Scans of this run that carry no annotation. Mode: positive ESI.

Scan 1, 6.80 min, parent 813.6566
+++ over 33%: 184.0734
++ 8 to 33%: 185.0762 / 186.0777 / 810.6020
+ up to 8%: 187.0803 / 811.0363 / 811.6057

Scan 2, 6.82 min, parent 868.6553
+++ over 33%: 810.5994
++ 8 to 33%: 184.0728 / 813.6091 / 860.6136 / 868.6511
+ up to 8%: 820.6185

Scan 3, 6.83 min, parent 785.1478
+++ over 33%: 184.0722
+ up to 8%: 185.0742 / 186.0807

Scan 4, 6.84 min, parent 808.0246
+++ over 33%: 184.0719 / 784.5793 / 785.5834 / 786.5992
++ 8 to 33%: 787.5989
+ up to 8%: 185.0744 / 506.3649 / 603.5424 / 614.1861 / 625.5330 / 652.5260 / 749.4987 / 749.5247 / 782.1345 / 784.6447 / 784.6968 / 788.5721 / 788.6108

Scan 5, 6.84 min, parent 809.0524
+++ over 33%: 625.5150 / 749.5065
++ 8 to 33%: 146.9808 / 184.0726 / 603.5315
+ up to 8%: 750.5132 / 784.5850 / 785.5857 / 786.6021 / 787.6041 / 806.0262

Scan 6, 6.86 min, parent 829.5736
+++ over 33%: 184.0729 / 811.6027
++ 8 to 33%: 185.0760
+ up to 8%: 506.3593 / 524.3724 / 525.3785 / 526.3260

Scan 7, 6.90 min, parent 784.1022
+++ over 33%: 184.0732
++ 8 to 33%: 185.0766
+ up to 8%: 724.5024

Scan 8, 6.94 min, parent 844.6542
+++ over 33%: 786.6008
++ 8 to 33%: 184.0733 / 836.6165 / 844.6542

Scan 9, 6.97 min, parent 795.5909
+++ over 33%: 627.5358 / 768.5527
++ 8 to 33%: 184.0731 / 341.3059 / 654.5503
+ up to 8%: 185.0758 / 330.2832 / 653.5490

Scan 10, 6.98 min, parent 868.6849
+++ over 33%: 810.6023 / 820.6177
++ 8 to 33%: 184.0733

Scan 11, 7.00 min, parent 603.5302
+++ over 33%: 217.0177 / 371.0547 / 603.5316
++ 8 to 33%: 195.0361 / 329.0074
+ up to 8%: 159.0157 / 237.0892 / 252.9521 / 268.9495 / 310.9965 / 343.1835 / 353.0421 / 411.0476 / 411.3559 / 565.0907 / 601.6397

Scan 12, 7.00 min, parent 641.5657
+++ over 33%: 371.0539 / 603.5345
++ 8 to 33%: 195.0361 / 217.0185
+ up to 8%: 252.9588 / 263.2320 / 311.0001 / 329.0070 / 343.3076 / 353.0474 / 371.0814 / 411.0384 / 411.0604 / 565.0674 / 565.0784 / 565.0876 / 605.5579 / 606.5560

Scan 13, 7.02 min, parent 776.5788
+++ over 33%: 774.5995
++ 8 to 33%: 184.0735 / 387.2885
+ up to 8%: 185.0759 / 186.0769 / 385.2744 / 390.2767 / 392.2913 / 635.5381

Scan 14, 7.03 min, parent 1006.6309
+++ over 33%: 812.6146 / 1006.6445
++ 8 to 33%: 184.0734 / 810.6005

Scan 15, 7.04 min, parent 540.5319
+++ over 33%: 195.0352 / 371.0558 / 522.5298 / 540.5355
++ 8 to 33%: 266.2866 / 268.9461 / 310.9950 / 329.0048
+ up to 8%: 256.2711 / 284.2905 / 285.0128 / 302.3095 / 353.0388 / 369.3408 / 371.0289 / 371.3523 / 504.5078 / 522.4974

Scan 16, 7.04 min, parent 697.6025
+++ over 33%: 195.0343 / 371.0480 / 522.5242 / 540.5364
++ 8 to 33%: 59.0645 / 182.8351 / 266.2820 / 268.9518 / 284.2918 / 310.9994 / 329.0050 / 540.3817 / 540.4280 / 540.5559
+ up to 8%: 192.8972 / 256.2693 / 302.3051 / 369.3516

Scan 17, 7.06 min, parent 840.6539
+++ over 33%: 184.0736 / 824.6174
++ 8 to 33%: 185.0763
+ up to 8%: 186.0779 / 187.0807 / 781.5140 / 782.5697 / 818.6070 / 837.9753

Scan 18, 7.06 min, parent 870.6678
+++ over 33%: 812.6169
++ 8 to 33%: 184.0737 / 840.6311 / 870.6718
+ up to 8%: 824.6176

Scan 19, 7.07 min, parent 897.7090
+++ over 33%: 812.6175
++ 8 to 33%: 184.0733 / 839.6263 / 870.6710 / 897.7031
+ up to 8%: 826.6354 / 838.6295 / 840.6348

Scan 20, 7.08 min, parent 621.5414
+++ over 33%: 264.2700 / 610.5872
++ 8 to 33%: 534.5246 / 621.5428
+ up to 8%: 252.2726 / 270.2815 / 282.2805 / 311.2658 / 313.2646 / 504.5153 / 516.5110 / 552.5455 / 575.4966

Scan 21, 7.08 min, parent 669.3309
+++ over 33%: 264.2688 / 610.5869 / 621.5434
++ 8 to 33%: 534.5236 / 669.3398
+ up to 8%: 239.1468 / 252.2714 / 282.2791 / 295.2979 / 299.2577 / 339.9992 / 516.5159 / 534.5670 / 552.5455 / 610.5411 / 610.6309 / 621.3199 / 621.4882

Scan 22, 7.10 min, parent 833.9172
+++ over 33%: 184.0744 / 812.6181
+ up to 8%: 524.3726 / 528.3477 / 649.5187 / 650.5199 / 774.5123

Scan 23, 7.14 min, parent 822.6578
+++ over 33%: 184.0741 / 762.6034 / 764.6078 / 820.6256
++ 8 to 33%: 763.6041
+ up to 8%: 185.0768 / 186.0781 / 617.5515 / 639.5312 / 653.5596 / 763.5235 / 784.5821 / 794.6088

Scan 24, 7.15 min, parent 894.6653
+++ over 33%: 836.6176 / 862.6347
++ 8 to 33%: 184.0737 / 858.5970 / 894.6707
+ up to 8%: 653.5553 / 675.5334 / 762.6111 / 764.6168 / 799.5283 / 800.6217 / 822.6027 / 822.6376 / 859.9191

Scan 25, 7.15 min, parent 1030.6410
+++ over 33%: 836.6170 / 862.6318
++ 8 to 33%: 184.0738 / 858.6011 / 894.6677 / 1030.6429
+ up to 8%: 675.5300 / 799.5173 / 800.6104 / 833.9656

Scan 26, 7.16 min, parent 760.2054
+++ over 33%: 184.0734 / 613.5544 / 754.5726
++ 8 to 33%: 195.0361
+ up to 8%: 185.0749 / 362.2772 / 369.3528 / 741.6268

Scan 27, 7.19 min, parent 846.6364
+++ over 33%: 788.6164 / 798.6291 / 846.6424
++ 8 to 33%: 184.0736
+ up to 8%: 185.0772 / 663.5358 / 785.5864 / 787.5295 / 797.6296 / 798.5453

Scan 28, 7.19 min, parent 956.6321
+++ over 33%: 762.6006 / 956.6310
++ 8 to 33%: 184.0734 / 788.6161 / 846.6351
+ up to 8%: 798.6278

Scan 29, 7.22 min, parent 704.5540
+++ over 33%: 337.2743 / 563.5379 / 623.5492 / 658.5402 / 704.5615
++ 8 to 33%: 361.2744 / 641.5131
+ up to 8%: 184.0735 / 269.2263 / 287.2372 / 339.2907 / 341.3023 / 342.3099 / 343.3094 / 356.2897 / 549.4572 / 605.5574 / 622.5551

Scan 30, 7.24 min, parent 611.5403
+++ over 33%: 223.0519 / 279.1144 / 605.3156
++ 8 to 33%: 215.1430 / 241.0621 / 271.2054 / 297.1253 / 335.1771 / 343.0854 / 361.0964 / 493.1902 / 611.5381
+ up to 8%: 159.0810 / 205.0413 / 243.1747 / 287.0233 / 305.0311 / 549.2524

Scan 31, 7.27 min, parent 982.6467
+++ over 33%: 788.6162
++ 8 to 33%: 184.0736 / 796.6229 / 982.6469

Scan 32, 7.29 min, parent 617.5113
+++ over 33%: 579.5345
++ 8 to 33%: 599.5041 / 617.5114
+ up to 8%: 253.2542 / 339.2889 / 558.1644

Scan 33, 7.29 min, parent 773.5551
+++ over 33%: 184.0735 / 361.2747 / 752.5599
++ 8 to 33%: 392.2932 / 611.5394 / 752.6384
+ up to 8%: 185.0770 / 203.1803 / 294.3154 / 307.3010 / 466.3268 / 474.3788 / 484.2817 / 514.4165 / 579.5372 / 617.5074 / 734.5571 / 771.1738

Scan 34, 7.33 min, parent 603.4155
+++ over 33%: 369.3524 / 535.3348
++ 8 to 33%: 265.2741 / 291.1164 / 535.5299
+ up to 8%: 149.1332 / 161.1321 / 175.1497 / 235.0508 / 264.2672 / 273.2560 / 282.2797 / 329.1643 / 363.1790 / 479.2742 / 535.2930 / 535.4313 / 585.5891

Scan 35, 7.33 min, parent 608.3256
+++ over 33%: 535.3330 / 608.3203
++ 8 to 33%: 369.3541 / 603.5906
+ up to 8%: 235.0514 / 264.2709 / 265.2719 / 273.2164 / 279.1119 / 280.1199 / 281.1216 / 329.1689 / 336.1801 / 337.1835 / 479.2660 / 535.4312 / 535.5256 / 573.4902

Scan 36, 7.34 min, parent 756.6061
+++ over 33%: 613.5551 / 615.5621 / 738.6229 / 754.5739
++ 8 to 33%: 264.2690 / 576.5701
+ up to 8%: 252.2677 / 282.2797 / 330.2809 / 558.5570 / 560.5738 / 594.5822 / 614.5592 / 728.5519

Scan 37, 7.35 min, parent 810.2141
+++ over 33%: 184.0739 / 616.1769 / 627.5310 / 751.5244 / 791.6271 / 810.2059
++ 8 to 33%: 605.5474
+ up to 8%: 146.9822 / 790.6246 / 808.0336

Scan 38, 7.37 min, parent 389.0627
+++ over 33%: 195.0366
++ 8 to 33%: 116.9691 / 371.0539
+ up to 8%: 134.9790 / 152.9889 / 237.0847 / 329.0069 / 389.0631

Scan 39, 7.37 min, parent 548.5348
+++ over 33%: 195.0364
++ 8 to 33%: 264.2690 / 371.0548 / 548.5391
+ up to 8%: 152.9888 / 268.9500 / 329.0206 / 389.0365 / 389.0670 / 530.5235

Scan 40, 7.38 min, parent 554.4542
+++ over 33%: 195.0365 / 264.2689 / 369.3542 / 548.5350
++ 8 to 33%: 252.2720 / 282.2776 / 371.0571 / 389.0598 / 530.5291 / 554.4591
+ up to 8%: 161.1295 / 193.0192 / 264.2319 / 306.1426 / 310.9923 / 329.0104 / 353.0427 / 548.6038

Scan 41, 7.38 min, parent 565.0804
+++ over 33%: 371.0546
++ 8 to 33%: 195.0360 / 329.0074 / 369.3523 / 548.5427
+ up to 8%: 252.9548 / 264.2699 / 268.9485 / 282.2808 / 294.9989 / 310.9968 / 353.0416 / 389.0686 / 537.4337 / 565.0825

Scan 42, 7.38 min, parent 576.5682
+++ over 33%: 371.0540
++ 8 to 33%: 195.0361 / 329.0073 / 576.5605
+ up to 8%: 195.1222 / 237.0855 / 264.2714 / 268.9497 / 310.9980 / 353.0494 / 369.3526 / 369.8793 / 371.0249 / 377.3253 / 548.5220 / 548.5447 / 565.0778 / 565.0996

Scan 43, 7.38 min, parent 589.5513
+++ over 33%: 371.0562 / 589.5496
++ 8 to 33%: 195.0358 / 264.2690 / 329.0083 / 548.5412 / 565.0837 / 576.4177 / 576.5598
+ up to 8%: 195.1178 / 268.9538 / 282.2724 / 369.3493 / 371.0201 / 395.0752 / 530.5299 / 559.3718 / 576.5125

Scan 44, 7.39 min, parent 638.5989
+++ over 33%: 371.0539 / 589.4771 / 589.5415 / 638.6056
++ 8 to 33%: 264.2695 / 283.2625 / 311.2962 / 329.0068 / 395.0743 / 548.5467 / 576.4143 / 576.5643
+ up to 8%: 195.0370 / 310.9998 / 369.3462 / 565.0832 / 621.3051 / 636.5882

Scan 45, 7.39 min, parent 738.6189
+++ over 33%: 589.5545 / 730.5746
++ 8 to 33%: 738.6221
+ up to 8%: 264.2690 / 306.2794 / 311.2983 / 371.0564 / 587.6899 / 589.4883 / 638.6064 / 638.6390

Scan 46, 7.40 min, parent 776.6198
+++ over 33%: 605.5499 / 746.5715 / 776.6118
++ 8 to 33%: 184.0738 / 589.5553 / 730.5746 / 738.6251
+ up to 8%: 308.2961 / 371.0991 / 385.2728 / 482.3328 / 605.4899 / 635.5337 / 716.4647 / 733.4999 / 733.5224 / 738.5262

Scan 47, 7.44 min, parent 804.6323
+++ over 33%: 782.5679 / 804.6285
++ 8 to 33%: 184.0735
+ up to 8%: 185.0760 / 361.2765 / 444.3201 / 599.5037 / 602.5806 / 621.4838 / 641.5735 / 663.5693 / 723.4896 / 745.4766 / 746.6064 / 764.6381 / 802.0917

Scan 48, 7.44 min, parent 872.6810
+++ over 33%: 804.6302 / 814.6313
++ 8 to 33%: 184.0734 / 872.6808
+ up to 8%: 621.4821 / 745.4771 / 782.5717 / 804.5536

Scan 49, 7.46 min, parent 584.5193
+++ over 33%: 195.0362 / 237.0838 / 549.4867
++ 8 to 33%: 311.2598 / 313.2755 / 339.2897 / 431.1125 / 584.5266
+ up to 8%: 196.0385 / 262.2491 / 285.2430 / 371.0630 / 371.2243 / 372.0600 / 431.4035 / 492.3534 / 524.9764 / 567.4938

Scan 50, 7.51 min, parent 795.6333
+++ over 33%: 639.5679 / 780.5921 / 795.6280
++ 8 to 33%: 736.5626
+ up to 8%: 184.0727 / 388.2946 / 389.2958 / 417.3356 / 597.4850 / 612.5668 / 654.5568 / 721.4748

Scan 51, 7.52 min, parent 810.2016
+++ over 33%: 616.1755 / 810.2048
++ 8 to 33%: 184.0735 / 795.6285
+ up to 8%: 557.1637 / 605.5486 / 612.5691 / 627.5312 / 639.5724 / 736.5601 / 751.5184 / 780.5986 / 808.0356

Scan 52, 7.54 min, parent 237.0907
+++ over 33%: 116.9687 / 195.0365
+ up to 8%: 88.9376 / 92.9322 / 114.9529 / 134.9781 / 152.9890

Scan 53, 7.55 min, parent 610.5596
+++ over 33%: 313.2746 / 337.2747 / 575.5040
++ 8 to 33%: 311.2589 / 339.2901 / 355.0706 / 593.5133
+ up to 8%: 195.0360 / 221.0845 / 237.0841 / 239.2371 / 245.2267 / 263.2375 / 266.9988 / 281.0513 / 285.0103 / 299.0616 / 400.9846

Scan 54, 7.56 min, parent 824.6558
+++ over 33%: 184.0734 / 813.6699
++ 8 to 33%: 641.5479 / 765.5397
+ up to 8%: 619.5667 / 822.0318

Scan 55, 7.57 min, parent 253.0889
+++ over 33%: 59.0645 / 116.9692 / 195.0365
+ up to 8%: 88.9380 / 134.9791 / 152.9898 / 253.0891

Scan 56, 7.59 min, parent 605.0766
+++ over 33%: 217.0182 / 411.0466 / 575.5030
++ 8 to 33%: 279.1139 / 587.0530
+ up to 8%: 195.0349 / 215.1454 / 223.0527 / 271.2087 / 297.1271 / 313.2701 / 335.1778 / 337.2740 / 429.0474 / 493.1939 / 575.4324 / 593.5135 / 593.5450

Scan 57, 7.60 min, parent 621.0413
+++ over 33%: 217.0177 / 411.0458 / 427.0103 / 445.0222 / 575.5027 / 603.0295 / 605.3175 / 621.0402
++ 8 to 33%: 279.1155 / 324.9069 / 335.1769 / 342.9177 / 429.0441 / 587.0471 / 605.0674
+ up to 8%: 232.9833 / 344.9549 / 360.9286

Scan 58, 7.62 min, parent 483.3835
+++ over 33%: 429.3731
++ 8 to 33%: 165.0917 / 483.3861
+ up to 8%: 117.0362 / 149.0954 / 163.1126 / 175.1118 / 177.0924 / 191.1089 / 199.1104 / 201.1275 / 205.1233 / 219.1388 / 233.1537 / 289.2201 / 303.2312 / 401.3423 / 411.3583

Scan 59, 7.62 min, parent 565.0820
+++ over 33%: 371.0552
++ 8 to 33%: 195.0361 / 329.0074 / 429.3727 / 483.3872
+ up to 8%: 165.0909 / 268.9496 / 310.9963 / 353.0436 / 565.0822

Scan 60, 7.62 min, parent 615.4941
+++ over 33%: 371.0548 / 615.4954
++ 8 to 33%: 195.0355 / 329.0076 / 429.3716
+ up to 8%: 184.8587 / 268.9484 / 310.9951 / 353.0443 / 421.2291 / 427.3584 / 483.3891 / 565.0735 / 565.0931

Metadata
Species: Mus musculus
Method: QTOF positive mode
Material: plasma
Time: 10.5 months of age
Treatment: control diet (maternal)
Dataset: Metabolomics Workbench ST000779 - GNPS - Lipidomics pilot project for mice exposure to bisphenol A and high fat diets
